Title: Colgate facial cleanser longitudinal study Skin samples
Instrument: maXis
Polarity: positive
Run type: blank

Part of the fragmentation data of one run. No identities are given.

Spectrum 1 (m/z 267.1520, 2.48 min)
```text
137.061;100.0
233.222;85.4
227.200;76.5
249.106;64.7
199.157;61.8
265.111;60.3
105.062;58.8
153.166;58.8
249.144;30.9
209.134;22.1
```

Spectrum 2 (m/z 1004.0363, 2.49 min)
```text
943.988;100.0
944.974;32.1
945.013;15.9
590.014;8.0
539.024;7.2
143.046;6.4
651.191;6.4
237.110;6.2
349.204;6.2
661.005;6.1
736.716;5.8
461.166;5.7
945.995;3.6
694.357;3.2
154.073;2.8
717.939;2.6
771.824;2.6
943.571;2.6
```

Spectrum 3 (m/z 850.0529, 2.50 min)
```text
808.003;100.0
850.051;29.4
227.917;16.3
808.998;15.6
676.001;13.6
655.961;11.6
319.937;8.5
676.980;7.6
583.973;7.5
299.926;7.3
493.954;6.8
232.907;6.7
598.964;6.5
228.912;6.5
276.972;6.1
454.019;6.1
297.934;6.0
329.975;6.0
227.947;5.8
479.903;5.8
265.015;5.7
459.988;5.7
```

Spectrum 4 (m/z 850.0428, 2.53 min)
```text
807.989;100.0
850.049;53.4
808.984;27.4
675.997;24.1
675.965;19.6
461.005;14.1
563.946;13.2
228.900;11.2
471.942;10.0
215.969;9.6
266.930;7.9
175.002;7.6
693.962;7.5
227.928;7.1
790.016;6.8
543.956;6.1
281.135;6.0
563.989;6.0
693.924;6.0
317.955;5.8
334.980;5.8
523.957;5.7
```

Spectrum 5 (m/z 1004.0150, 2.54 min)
```text
943.989;100.0
945.975;13.7
945.007;10.6
483.139;10.0
944.963;9.9
443.117;9.7
378.002;9.1
847.550;8.9
922.054;8.8
567.016;8.0
84.076;6.8
654.711;6.8
896.300;6.8
520.835;6.4
921.988;6.4
283.142;6.2
648.762;6.2
926.053;5.3
948.035;4.9
545.920;4.7
824.740;2.7
```

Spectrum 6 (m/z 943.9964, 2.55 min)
```text
943.992;100.0
337.123;11.0
356.952;9.0
424.468;8.1
545.953;8.1
291.180;7.0
601.668;6.1
337.090;5.9
454.986;5.8
372.930;5.7
441.046;5.6
529.011;4.3
675.797;3.3
274.173;3.2
881.192;3.2
267.116;3.0
428.311;2.2
```

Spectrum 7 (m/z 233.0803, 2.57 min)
```text
113.962;100.0
173.099;84.0
209.019;77.3
105.028;76.0
230.002;52.0
```

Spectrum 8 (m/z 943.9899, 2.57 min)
```text
944.003;100.0
470.774;12.8
475.797;11.6
830.632;9.9
512.914;9.1
453.953;8.1
419.226;7.4
850.899;6.9
699.131;6.5
760.391;6.5
731.424;4.9
789.994;4.5
661.021;2.9
932.846;2.3
113.099;2.2
```

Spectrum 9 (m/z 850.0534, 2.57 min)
```text
808.025;100.0
850.064;34.0
809.036;17.0
675.990;11.5
807.944;9.4
563.980;7.5
411.961;6.8
583.954;6.3
315.946;6.2
431.926;5.6
392.965;5.6
523.965;5.5
635.967;5.5
256.979;5.1
543.956;4.9
451.972;4.8
655.955;4.8
155.005;4.6
810.067;4.3
411.909;4.3
318.935;4.1
583.994;4.0
```

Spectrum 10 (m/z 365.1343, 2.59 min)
```text
274.164;100.0
235.091;95.9
320.141;88.9
342.218;83.3
233.094;76.4
246.077;75.0
167.104;66.7
307.180;56.9
297.191;51.4
347.317;50.0
314.911;47.2
363.198;41.7
340.239;29.2
```

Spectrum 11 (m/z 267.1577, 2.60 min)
```text
265.144;100.0
182.988;76.0
161.126;75.1
139.110;67.6
249.225;65.8
110.110;63.0
249.100;51.9
243.102;49.1
220.051;48.2
208.062;40.8
245.031;39.8
185.150;23.2
204.019;20.4
191.160;19.4
185.133;18.5
249.156;13.9
```

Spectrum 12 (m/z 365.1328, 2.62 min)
```text
365.137;100.0
251.088;11.2
299.987;10.3
292.092;9.7
363.269;9.6
363.164;8.4
215.188;7.9
164.942;6.7
183.015;5.9
363.190;5.9
305.103;5.8
243.091;4.9
315.162;4.6
```

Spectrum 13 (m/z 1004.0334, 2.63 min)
```text
943.987;100.0
945.000;27.6
945.044;22.5
524.894;15.8
930.741;14.1
666.959;13.2
747.812;13.2
477.923;13.0
300.045;12.5
910.880;11.7
86.099;11.5
183.075;11.5
1002.407;11.5
84.078;10.8
369.154;10.3
901.668;9.4
757.880;8.2
472.832;7.2
789.981;6.7
953.491;6.7
945.987;5.8
522.059;5.5
```

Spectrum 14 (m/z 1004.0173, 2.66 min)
```text
943.981;100.0
944.966;22.9
871.282;18.3
80.946;14.0
643.000;13.2
749.195;12.4
563.376;9.4
922.994;8.9
879.104;8.1
802.960;5.4
917.058;3.5
703.121;3.2
```

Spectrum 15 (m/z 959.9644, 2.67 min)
```text
959.970;100.0
957.977;85.2
368.452;23.9
647.017;19.9
940.913;19.9
362.854;18.5
618.944;17.7
428.817;17.0
704.104;16.3
407.060;15.2
721.821;13.0
661.207;12.7
532.943;11.6
623.308;10.9
856.796;10.1
502.728;9.4
713.968;9.1
301.984;7.2
```

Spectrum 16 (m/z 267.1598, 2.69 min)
```text
267.161;100.0
99.992;17.7
95.087;14.1
231.065;13.9
209.057;12.8
251.237;12.4
213.115;11.3
114.092;11.1
125.130;10.4
129.058;10.4
111.122;8.5
99.044;2.3
```

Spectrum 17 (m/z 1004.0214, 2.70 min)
```text
943.985;100.0
316.915;13.5
753.874;13.5
945.016;13.5
689.409;12.7
372.818;11.2
870.800;11.2
922.962;10.7
806.729;9.9
520.242;9.4
763.395;9.4
319.921;9.1
726.689;8.8
239.000;8.6
791.972;8.6
829.937;8.3
780.296;7.5
948.117;7.5
751.328;5.7
939.560;4.7
691.715;4.4
942.779;3.4
```

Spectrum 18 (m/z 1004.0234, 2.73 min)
```text
943.993;100.0
945.013;33.3
285.137;16.6
286.190;12.3
177.018;11.3
819.540;10.9
903.051;10.2
922.014;9.5
745.835;8.7
82.067;8.5
945.987;8.5
564.021;8.0
853.942;8.0
153.063;7.1
658.418;6.4
911.642;6.4
483.760;4.7
906.184;4.7
946.392;4.0
```

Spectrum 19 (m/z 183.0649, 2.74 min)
```text
183.062;100.0
159.973;46.7
177.987;43.8
141.959;18.9
123.052;17.8
158.970;17.2
113.962;15.2
83.007;11.5
135.993;5.7
```

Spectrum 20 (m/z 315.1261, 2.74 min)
```text
149.065;100.0
272.266;40.6
93.068;30.1
109.106;28.4
213.041;26.0
89.061;25.1
313.140;23.9
227.067;22.6
299.260;20.5
175.084;16.7
```

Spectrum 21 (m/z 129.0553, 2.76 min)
```text
101.061;100.0
129.056;72.1
```

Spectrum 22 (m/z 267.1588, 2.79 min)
```text
267.162;100.0
209.127;29.0
178.060;15.5
237.222;11.5
193.014;10.3
219.204;10.3
208.175;9.9
231.142;8.3
239.133;6.0
240.080;3.2
```

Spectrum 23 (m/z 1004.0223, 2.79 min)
```text
943.981;100.0
297.127;17.5
944.962;13.5
697.070;12.4
568.080;9.5
908.183;9.5
774.789;7.3
406.943;7.1
606.955;6.9
751.725;6.7
893.995;6.7
280.127;6.6
619.024;6.0
239.085;5.6
819.627;5.6
946.040;4.0
```

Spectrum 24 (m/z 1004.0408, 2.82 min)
```text
943.997;100.0
945.011;22.6
922.014;15.0
942.851;11.4
232.946;11.2
780.879;11.2
85.084;11.0
232.920;9.9
468.346;9.9
249.113;9.4
548.908;9.4
281.076;9.2
618.926;9.2
748.140;9.2
720.685;8.3
84.915;8.1
329.147;7.4
843.970;7.4
692.974;7.2
696.878;7.2
889.042;6.5
965.742;6.3
```

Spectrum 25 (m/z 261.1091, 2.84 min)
```text
261.111;100.0
171.110;23.5
187.153;22.1
82.950;21.0
199.130;19.2
203.085;13.8
191.012;9.8
```

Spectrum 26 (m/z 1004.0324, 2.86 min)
```text
944.007;100.0
944.982;38.6
233.079;24.0
87.097;13.6
902.009;12.4
511.033;10.9
999.140;10.4
235.063;10.1
922.016;10.1
332.903;9.9
946.054;9.6
773.954;8.6
555.117;8.1
945.049;7.6
603.371;6.3
447.006;5.6
913.132;4.5
308.769;4.3
```

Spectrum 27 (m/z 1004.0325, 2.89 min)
```text
943.992;100.0
945.001;36.9
86.910;14.5
424.039;13.9
921.856;11.6
84.077;10.4
294.838;9.8
860.643;9.3
608.799;8.7
632.653;8.5
920.861;8.3
922.037;7.9
969.938;7.9
501.938;7.1
528.948;6.8
544.857;5.4
894.009;4.8
84.096;3.9
946.005;2.9
```

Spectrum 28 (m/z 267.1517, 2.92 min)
```text
115.070;100.0
251.159;100.0
115.105;93.5
265.142;92.3
136.083;87.2
265.240;83.3
156.094;82.0
111.123;73.1
83.088;65.4
203.063;61.5
221.076;61.5
244.094;61.5
185.125;59.0
111.078;34.6
```

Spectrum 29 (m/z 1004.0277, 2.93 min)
```text
943.963;100.0
944.027;59.4
943.865;33.2
705.955;15.0
945.022;15.0
922.015;13.7
271.901;12.8
776.889;9.9
622.035;9.4
780.808;9.0
794.981;9.0
946.021;8.1
618.859;7.6
980.609;7.4
938.372;6.7
944.971;6.7
361.789;5.8
892.768;5.2
945.414;4.9
869.992;3.1
912.117;2.9
```

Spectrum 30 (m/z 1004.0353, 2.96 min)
```text
943.979;100.0
382.337;17.9
637.054;17.2
547.904;12.5
944.996;11.8
181.075;11.5
944.940;10.6
425.013;9.6
599.124;9.2
568.010;8.9
621.866;7.8
574.745;7.5
561.816;7.3
900.940;7.3
565.912;6.8
712.035;6.4
777.674;6.4
944.876;6.4
704.795;4.5
209.957;3.5
```
